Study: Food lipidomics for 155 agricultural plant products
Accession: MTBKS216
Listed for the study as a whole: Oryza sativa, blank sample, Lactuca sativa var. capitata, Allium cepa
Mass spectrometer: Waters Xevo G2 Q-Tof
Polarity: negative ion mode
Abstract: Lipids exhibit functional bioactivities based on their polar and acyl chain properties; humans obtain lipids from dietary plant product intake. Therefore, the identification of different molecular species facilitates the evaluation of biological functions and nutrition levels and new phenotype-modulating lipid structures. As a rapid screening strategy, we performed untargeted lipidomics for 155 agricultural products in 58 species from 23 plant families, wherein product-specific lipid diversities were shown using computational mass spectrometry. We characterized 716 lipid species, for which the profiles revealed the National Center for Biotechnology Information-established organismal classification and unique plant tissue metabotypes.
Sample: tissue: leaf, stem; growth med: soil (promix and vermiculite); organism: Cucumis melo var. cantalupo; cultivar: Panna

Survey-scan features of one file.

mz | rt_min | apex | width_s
717.6045 | 5.40 | 2.8e2 | 3
1015.5521 | 5.41 | 6.7e2 | 13
610.4774 | 5.41 | 3.1e2 | 2
690.5860 | 5.41 | 2.1e2 | 2
1014.5469 | 5.41 | 5.7e2 | 4
802.5516 | 5.41 | 4.7e2 | 5
800.5423 | 5.41 | 3.6e2 | 2
856.6161 | 5.41 | 3.4e2 | 4
953.5213 | 5.41 | 3.4e2 | 3
101.9339 | 5.41 | 3.0e2 | 4
299.1970 | 5.41 | 2.6e2 | 3
485.2878 | 5.41 | 2.5e2 | 2
672.4766 | 5.41 | 2.3e2 | 8
697.4717 | 5.41 | 2.1e2 | 5
691.4302 | 5.42 | 4.7e2 | 4
924.6439 | 5.42 | 3.3e2 | 2
911.6996 | 5.42 | 2.1e2 | 3
197.8096 | 5.43 | 5.3e2 | 5
1097.5018 | 5.43 | 3.9e2 | 1
938.6653 | 5.43 | 3.4e2 | 5
842.6003 | 5.43 | 3.4e2 | 4
893.6477 | 5.43 | 2.9e2 | 4
909.6840 | 5.43 | 4.6e2 | 6
1004.5319 | 5.43 | 3.5e2 | 5
828.5801 | 5.43 | 3.4e2 | 4
696.4645 | 5.43 | 2.7e2 | 4
797.5920 | 5.45 | 6.5e2 | 5
671.4639 | 5.45 | 5.3e2 | 10
884.6510 | 5.45 | 4.1e2 | 4
670.4532 | 5.45 | 2.4e2 | 4
913.6697 | 5.45 | 2.3e2 | 3
987.6677 | 5.45 | 2.2e2 | 4
1012.5876 | 5.45 | 2.1e2 | 9
702.5867 | 5.46 | 6.8e2 | 3
885.6781 | 5.46 | 3.5e2 | 3
530.4515 | 5.46 | 3.3e2 | 4
1293.1069 | 5.46 | 2.4e2 | 2
908.7031 | 5.47 | 3.3e2 | 5
1003.7501 | 5.47 | 2.7e2 | 4
322.7148 | 5.48 | 2.8e2 | 8
410.4126 | 5.49 | 3.4e2 | 5
123.0554 | 5.49 | 3.2e2 | 6
694.4547 | 5.49 | 2.9e2 | 6
493.4693 | 5.49 | 3.2e2 | 2
952.5179 | 5.49 | 3.2e2 | 3
693.5311 | 5.49 | 3.2e2 | 4
830.5916 | 5.49 | 2.9e2 | 3
573.4490 | 5.50 | 6.8e2 | 3
1077.7337 | 5.50 | 6.5e2 | 4
299.2013 | 5.50 | 4.8e2 | 7
142.8834 | 5.50 | 3.2e2 | 3
801.6063 | 5.50 | 2.0e2 | 3
944.7093 | 5.51 | 5.7e2 | 1
719.4621 | 5.51 | 5.4e2 | 2
859.6166 | 5.51 | 3.8e2 | 5
1049.7262 | 5.51 | 3.0e2 | 4
106.0413 | 5.51 | 2.2e2 | 5
954.6664 | 5.51 | 7.0e2 | 6
1019.7136 | 5.51 | 2.7e2 | 4
101.9338 | 5.51 | 2.5e2 | 4
905.6965 | 5.52 | 7.2e2 | 1
766.6137 | 5.52 | 4.4e2 | 4
1071.7215 | 5.52 | 2.7e2 | 7
942.7135 | 5.52 | 3.2e2 | 3
670.4423 | 5.52 | 2.0e2 | 3
670.4545 | 5.54 | 4.1e2 | 4
1036.5643 | 5.54 | 2.5e2 | 5
661.4068 | 5.55 | 2.6e2 | 4
478.4355 | 5.55 | 2.1e2 | 11
1003.5670 | 5.57 | 6.2e2 | 4
982.5403 | 5.57 | 5.6e2 | 5
693.4474 | 5.57 | 2.7e2 | 8
1383.9771 | 5.57 | 2.2e2 | 4
1007.5441 | 5.58 | 6.8e2 | 8
195.8136 | 5.58 | 4.5e2 | 14
1049.5414 | 5.58 | 4.5e2 | 6
1012.5583 | 5.58 | 4.4e2 | 4
219.8470 | 5.58 | 4.1e2 | 7
961.5432 | 5.58 | 2.8e2 | 5
958.5303 | 5.58 | 2.7e2 | 6
1075.5999 | 5.58 | 2.3e2 | 6
938.3199 | 5.58 | 2.2e2 | 4
199.8059 | 5.60 | 4.7e2 | 7
993.5455 | 5.60 | 3.3e2 | 6
257.8251 | 5.60 | 3.0e2 | 9
981.5436 | 5.61 | 6.0e2 | 6
1026.5628 | 5.61 | 3.3e2 | 7
1057.5861 | 5.61 | 2.2e2 | 7
320.7137 | 5.61 | 2.0e2 | 12
996.5924 | 5.63 | 5.7e2 | 4
990.4953 | 5.63 | 5.2e2 | 6
967.5517 | 5.63 | 3.2e2 | 5
195.8109 | 5.64 | 5.1e2 | 14
477.4288 | 5.64 | 4.2e2 | 8
106.0393 | 5.64 | 2.0e2 | 8
722.4748 | 5.65 | 5.2e2 | 5
701.6055 | 5.65 | 4.4e2 | 4
899.6367 | 5.67 | 5.8e2 | 8
875.6617 | 5.70 | 4.3e2 | 7
952.5334 | 5.70 | 2.9e2 | 9
902.6714 | 5.70 | 2.5e2 | 6
134.8930 | 5.73 | 4.4e2 | 8
886.6690 | 5.73 | 2.0e2 | 7
719.6132 | 5.75 | 6.0e2 | 11
976.7341 | 5.75 | 4.7e2 | 9
860.4669 | 5.75 | 4.1e2 | 7
768.6320 | 5.75 | 4.0e2 | 9
797.6064 | 5.77 | 6.7e2 | 7
960.7182 | 5.77 | 4.2e2 | 3
951.5072 | 5.77 | 4.0e2 | 10
1012.5653 | 5.77 | 3.2e2 | 8
320.7185 | 5.77 | 2.9e2 | 6
922.5909 | 5.77 | 2.4e2 | 7
136.0514 | 5.77 | 2.0e2 | 10
144.8852 | 5.78 | 3.5e2 | 12
970.6667 | 5.78 | 2.7e2 | 8
956.7167 | 5.80 | 4.3e2 | 6
504.4564 | 5.80 | 4.3e2 | 3
672.4777 | 5.80 | 3.2e2 | 7
1295.1256 | 5.80 | 2.8e2 | 5
695.4604 | 5.82 | 3.2e2 | 8
985.6935 | 5.82 | 2.4e2 | 4
159.9786 | 5.83 | 3.4e2 | 3
134.0359 | 5.83 | 3.3e2 | 9
888.6371 | 5.84 | 2.3e2 | 6
558.4711 | 5.84 | 3.3e2 | 3
873.6226 | 5.84 | 2.9e2 | 3
545.4631 | 5.85 | 6.9e2 | 2
467.4493 | 5.85 | 2.1e2 | 6
797.5948 | 5.86 | 5.7e2 | 2
883.6698 | 5.86 | 4.8e2 | 4
922.5774 | 5.86 | 3.4e2 | 3
981.7099 | 5.86 | 3.1e2 | 2
101.9339 | 5.86 | 2.3e2 | 15
870.6093 | 5.86 | 7.2e2 | 3
872.6348 | 5.86 | 4.5e2 | 4
322.7207 | 5.86 | 3.3e2 | 7
672.4679 | 5.86 | 3.0e2 | 3
692.4334 | 5.86 | 2.3e2 | 3
137.0107 | 5.86 | 2.0e2 | 3
844.6304 | 5.86 | 2.9e2 | 1
875.6466 | 5.86 | 2.9e2 | 1
969.6777 | 5.86 | 2.8e2 | 2
922.6037 | 5.86 | 2.0e2 | 5
691.4392 | 5.87 | 5.2e2 | 11
585.5138 | 5.87 | 4.0e2 | 1
940.7056 | 5.87 | 3.1e2 | 5
747.6517 | 5.87 | 3.0e2 | 2
910.5948 | 5.87 | 2.7e2 | 1
1070.7294 | 5.87 | 2.2e2 | 3
121.0425 | 5.87 | 2.1e2 | 13
197.8067 | 5.87 | 5.8e2 | 4
896.6652 | 5.87 | 4.1e2 | 2
123.0519 | 5.87 | 3.5e2 | 2
1002.7429 | 5.87 | 3.2e2 | 1
595.4050 | 5.87 | 1.9e2 | 3
195.8113 | 5.88 | 5.1e2 | 6
797.6146 | 5.88 | 4.2e2 | 2
901.7163 | 5.88 | 3.4e2 | 2
1096.7360 | 5.88 | 2.5e2 | 2
871.6428 | 5.89 | 7.5e2 | 2
720.6072 | 5.89 | 7.2e2 | 4
951.5205 | 5.89 | 3.1e2 | 2
843.6315 | 5.89 | 7.4e2 | 2
144.8820 | 5.89 | 5.1e2 | 4
952.7204 | 5.89 | 3.8e2 | 2
844.6169 | 5.89 | 3.7e2 | 2
695.4700 | 5.89 | 2.9e2 | 4
721.6219 | 5.89 | 2.7e2 | 2
693.4540 | 5.89 | 7.4e2 | 14
715.6235 | 5.89 | 4.6e2 | 3
320.7172 | 5.89 | 3.2e2 | 1
148.0519 | 5.89 | 2.9e2 | 7
876.6348 | 5.89 | 2.2e2 | 3
735.4969 | 5.89 | 2.0e2 | 2
868.6077 | 5.90 | 5.0e2 | 2
1080.7559 | 5.90 | 4.3e2 | 3
195.8078 | 5.90 | 3.9e2 | 3
747.6356 | 5.90 | 3.3e2 | 3
767.6523 | 5.90 | 2.4e2 | 4
123.0574 | 5.90 | 2.2e2 | 2
130.0384 | 5.90 | 1.9e2 | 3
299.1998 | 5.90 | 5.2e2 | 19
870.6313 | 5.90 | 5.0e2 | 5
106.0384 | 5.90 | 2.2e2 | 7
683.6439 | 5.91 | 5.3e2 | 2
895.6637 | 5.91 | 4.1e2 | 6
670.4501 | 5.91 | 3.9e2 | 5
134.8943 | 5.91 | 3.3e2 | 5
1015.6753 | 5.91 | 2.6e2 | 2
917.7155 | 5.91 | 5.3e2 | 5
868.5958 | 5.91 | 4.1e2 | 6
950.6584 | 5.91 | 3.9e2 | 7
696.4797 | 5.91 | 3.6e2 | 2
896.6826 | 5.91 | 5.8e2 | 3
826.5960 | 5.91 | 5.0e2 | 3
692.4425 | 5.91 | 4.3e2 | 4
547.4771 | 5.91 | 3.5e2 | 6
1013.6940 | 5.91 | 3.1e2 | 3
731.6047 | 5.92 | 3.0e2 | 6
